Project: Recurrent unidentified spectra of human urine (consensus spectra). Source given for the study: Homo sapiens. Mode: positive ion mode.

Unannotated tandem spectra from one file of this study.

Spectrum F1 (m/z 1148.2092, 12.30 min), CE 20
440.2506, 1.00; 216.0981, 0.24; 344.1569, 0.22; 286.1763, 0.20; 273.1193, 0.20; 441.2536, 0.17; 279.1324, 0.11; 365.2183, 0.10;
178.2271, 0.06; 301.1138, 0.05; 755.1415, 0.05; 1030.5593, 0.05; 600.1325, 0.05; 287.1792, 0.05

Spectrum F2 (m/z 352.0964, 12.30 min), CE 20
267.0794, 1.00; 285.0901, 0.78; 329.3241, 0.48; 226.0526, 0.30; 93.0367, 0.14; 267.0426, 0.12; 270.0780, 0.11; 176.0710, 0.08;
75.0262, 0.06; 91.0574, 0.06; 309.2978, 0.06; 105.0734, 0.06; 73.0470, 0.05; 114.0665, 0.05

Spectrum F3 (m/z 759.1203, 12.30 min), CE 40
206.0115, 1.00; 363.0649, 0.48; 251.0090, 0.46; 232.9986, 0.44; 219.9907, 0.19; 317.0590, 0.19; 130.0655, 0.18; 205.0038, 0.15;
319.0738, 0.13; 231.9909, 0.06; 261.0052, 0.06; 292.0110, 0.05; 250.0018, 0.05; 224.0226, 0.03

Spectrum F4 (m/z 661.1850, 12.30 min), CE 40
485.1528, 1.00; 251.0425, 0.65; 207.0162, 0.65; 295.0685, 0.54; 427.1475, 0.49; 339.0948, 0.35; 383.1212, 0.30; 397.1006, 0.27;
221.0317, 0.22; 162.9900, 0.20; 205.0007, 0.09; 309.0484, 0.08; 181.0007, 0.08; 249.0269, 0.07

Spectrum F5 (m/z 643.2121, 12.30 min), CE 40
467.1800, 1.00; 233.0697, 0.29; 365.1493, 0.25; 277.0958, 0.15; 409.1742, 0.10; 301.1133, 0.07; 251.1068, 0.06; 321.1215, 0.06;
189.0433, 0.06; 259.0854, 0.06; 207.0543, 0.05; 251.0794, 0.05; 247.0853, 0.05; 335.1380, 0.05

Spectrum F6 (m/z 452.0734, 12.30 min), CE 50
276.0411, 1.00; 108.0439, 0.39; 253.0381, 0.37; 149.0317, 0.34; 92.0490, 0.30; 156.0111, 0.20; 235.0274, 0.14; 163.0473, 0.13;
271.0489, 0.10; 157.0102, 0.10; 140.0160, 0.09; 277.0444, 0.08; 110.0596, 0.07; 180.0086, 0.07

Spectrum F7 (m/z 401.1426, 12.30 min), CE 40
225.1101, 1.00; 243.0546, 0.10; 178.2262, 0.06; 225.0436, 0.06; 199.0643, 0.04

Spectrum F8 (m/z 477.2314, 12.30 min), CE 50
477.2306, 1.00; 283.1091, 0.06; 257.0697, 0.05; 94.9387, 0.04; 136.1121, 0.04; 55.0543, 0.04; 197.8983, 0.04; 107.8550, 0.04;
348.0817, 0.04; 145.9789, 0.04; 176.0301, 0.04; 140.0449, 0.03; 152.8376, 0.02; 158.9020, 0.02

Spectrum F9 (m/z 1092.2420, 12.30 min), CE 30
389.0817, 1.00; 330.0295, 0.62; 407.0923, 0.42; 302.0343, 0.33; 292.0502, 0.19; 250.0392, 0.17; 348.0405, 0.14; 274.0392, 0.12;
286.0394, 0.09; 328.0497, 0.08; 390.0499, 0.08; 697.7508, 0.06; 232.0283, 0.06; 372.0386, 0.06

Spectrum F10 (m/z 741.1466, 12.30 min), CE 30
389.0818, 1.00; 330.0290, 0.50; 232.0286, 0.45; 302.0343, 0.44; 407.0923, 0.43; 250.0394, 0.32; 292.0492, 0.24; 274.0391, 0.19;
176.0709, 0.16; 328.0502, 0.12; 178.2253, 0.12; 268.0493, 0.11; 348.0401, 0.10; 130.0652, 0.09

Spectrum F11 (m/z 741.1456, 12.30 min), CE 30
389.0816, 1.00; 302.0342, 0.53; 407.0924, 0.40; 330.0288, 0.39; 292.0500, 0.30; 250.0392, 0.26; 232.0282, 0.23; 274.0391, 0.16;
260.0237, 0.12; 328.0501, 0.09; 286.0388, 0.08; 178.2251, 0.08; 223.0235, 0.07; 348.0395, 0.07

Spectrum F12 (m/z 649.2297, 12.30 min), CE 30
473.1970, 1.00; 649.2290, 0.04; 213.0239, 0.03
